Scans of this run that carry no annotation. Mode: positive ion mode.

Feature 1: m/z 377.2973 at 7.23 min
308.998 (100), 375.319 (98), 322.983 (84), 357.230 (84), 320.260 (80), 368.683 (76), 220.220 (71), 350.247 (71), 375.126 (71), 195.125 (67), 294.942 (65), 109.032 (61), 307.984 (59), 355.934 (59), 285.296 (39), 305.023 (12)

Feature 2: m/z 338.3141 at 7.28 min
321.319 (100), 303.302 (50), 251.231 (42), 321.279 (42), 240.236 (38), 198.192 (35), 195.178 (35), 135.118 (33), 207.143 (33), 320.189 (33), 114.095 (32), 142.120 (32), 167.146 (31), 227.211 (30), 315.149 (30), 171.160 (28), 282.265 (25), 303.922 (20), 298.696 (12)

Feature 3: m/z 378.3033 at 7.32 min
360.702 (100), 274.170 (98), 339.159 (89), 363.948 (78), 332.221 (76), 159.000 (67), 283.202 (67), 376.321 (65), 337.161 (61), 193.768 (57), 316.734 (50), 347.203 (43), 267.897 (30)

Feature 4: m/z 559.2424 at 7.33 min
515.294 (100), 270.977 (96), 469.930 (89), 557.399 (89), 107.012 (85), 465.828 (85), 557.634 (85), 250.232 (84), 391.271 (82), 411.321 (76), 285.135 (75), 216.916 (73), 201.077 (71), 223.150 (71), 300.170 (71), 143.004 (65), 229.074 (65), 395.312 (65), 255.857 (64), 142.940 (62), 486.312 (62), 246.926 (60), 437.210 (60), 329.088 (58), 557.333 (58), 487.212 (53), 424.496 (51), 177.969 (49)

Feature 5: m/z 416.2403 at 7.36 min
311.298 (100), 413.329 (86), 307.677 (46), 379.300 (46), 213.216 (43), 374.948 (43), 356.178 (40), 200.130 (39), 354.261 (37), 405.798 (37), 297.281 (36), 327.905 (36), 179.870 (35), 406.785 (34), 414.333 (34), 295.199 (33), 273.180 (32), 313.294 (32), 367.713 (32), 345.895 (30), 210.121 (29), 331.214 (29), 414.394 (28), 187.030 (27), 413.268 (27), 136.008 (26), 313.209 (26), 233.961 (25)

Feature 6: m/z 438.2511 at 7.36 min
187.128 (100), 197.227 (90), 161.084 (85), 436.374 (75), 129.987 (73), 107.051 (72), 245.159 (72), 309.225 (70), 158.827 (67), 353.269 (67), 362.295 (67), 164.923 (64), 211.146 (60), 215.048 (58), 435.360 (55), 379.335 (54), 398.130 (51), 397.195 (48), 396.349 (45), 203.150 (43), 419.236 (43), 424.283 (42), 436.237 (42), 423.673 (40), 435.331 (40), 289.245 (39), 317.205 (33)

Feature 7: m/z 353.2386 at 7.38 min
338.344 (100), 313.288 (57), 351.250 (44), 351.204 (41), 331.309 (39), 135.002 (34), 319.164 (34), 217.036 (32), 331.201 (32), 330.200 (30), 130.866 (30), 270.993 (29), 314.185 (28), 217.083 (27), 314.305 (26), 102.876 (26), 281.200 (26), 205.916 (25), 332.293 (25), 351.289 (25), 217.106 (24), 327.159 (24), 292.149 (23), 306.923 (23), 243.159 (23), 218.175 (22), 236.923 (21), 261.229 (21)

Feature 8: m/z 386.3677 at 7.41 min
368.388 (100), 201.020 (86), 271.130 (78), 338.386 (71), 197.134 (70), 107.100 (68), 234.933 (67), 281.253 (64), 297.150 (64), 321.921 (64), 355.689 (64), 125.108 (61), 329.235 (59), 345.214 (58), 369.190 (58), 219.057 (57), 135.002 (54), 350.379 (51), 324.364 (49), 369.391 (48), 384.315 (44), 367.197 (39), 286.069 (38), 382.736 (30), 370.097 (29), 371.246 (17), 375.830 (14)

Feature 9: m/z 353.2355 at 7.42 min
351.289 (100), 306.358 (75), 314.294 (73), 218.172 (65), 333.295 (63), 351.211 (62), 351.065 (57), 131.089 (56), 296.289 (56), 217.264 (53), 332.293 (52), 275.281 (49), 338.342 (49), 321.314 (46), 351.244 (44), 160.136 (38), 220.937 (35), 259.793 (32), 269.955 (30), 331.306 (28), 147.082 (20), 161.109 (19), 287.063 (15), 249.760 (8)

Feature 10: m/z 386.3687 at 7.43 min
368.388 (100), 371.741 (42), 384.276 (33), 369.409 (32), 384.241 (31), 131.053 (30), 133.090 (30), 161.135 (30), 258.919 (30), 207.046 (29), 348.045 (29), 137.135 (27), 318.670 (27), 287.343 (26), 305.933 (26), 350.227 (26), 146.035 (21), 346.306 (21), 339.353 (19), 254.138 (15), 350.361 (14)

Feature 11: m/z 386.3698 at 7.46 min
384.194 (100), 368.388 (71), 305.669 (55), 338.339 (53), 313.325 (51), 240.214 (48), 249.848 (45), 306.790 (42), 369.400 (42), 304.057 (41), 272.075 (39), 199.084 (37), 351.386 (34), 356.279 (30), 339.379 (28), 384.662 (16), 365.872 (13), 297.147 (6)

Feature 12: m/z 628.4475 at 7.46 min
609.072 (100), 608.330 (80), 331.011 (74), 626.187 (74), 596.632 (72), 625.978 (72), 302.903 (67), 345.244 (61), 256.067 (55), 328.737 (55), 329.304 (55), 513.209 (53), 135.006 (51), 272.000 (51), 435.326 (51), 612.478 (51), 226.956 (49), 359.079 (49), 625.436 (49), 315.015 (47), 341.229 (47), 385.311 (47), 545.432 (47), 566.834 (47), 611.455 (46), 267.177 (45), 256.845 (42), 267.034 (42)

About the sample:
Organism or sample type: Homo sapiens
Acquired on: maXis
Sample: extract: ethanol-water (1:1); material: skin swab; clinical group: healthy; method: electrospray ionization (positive), C18 reverse phase, maXis Impact
Dataset: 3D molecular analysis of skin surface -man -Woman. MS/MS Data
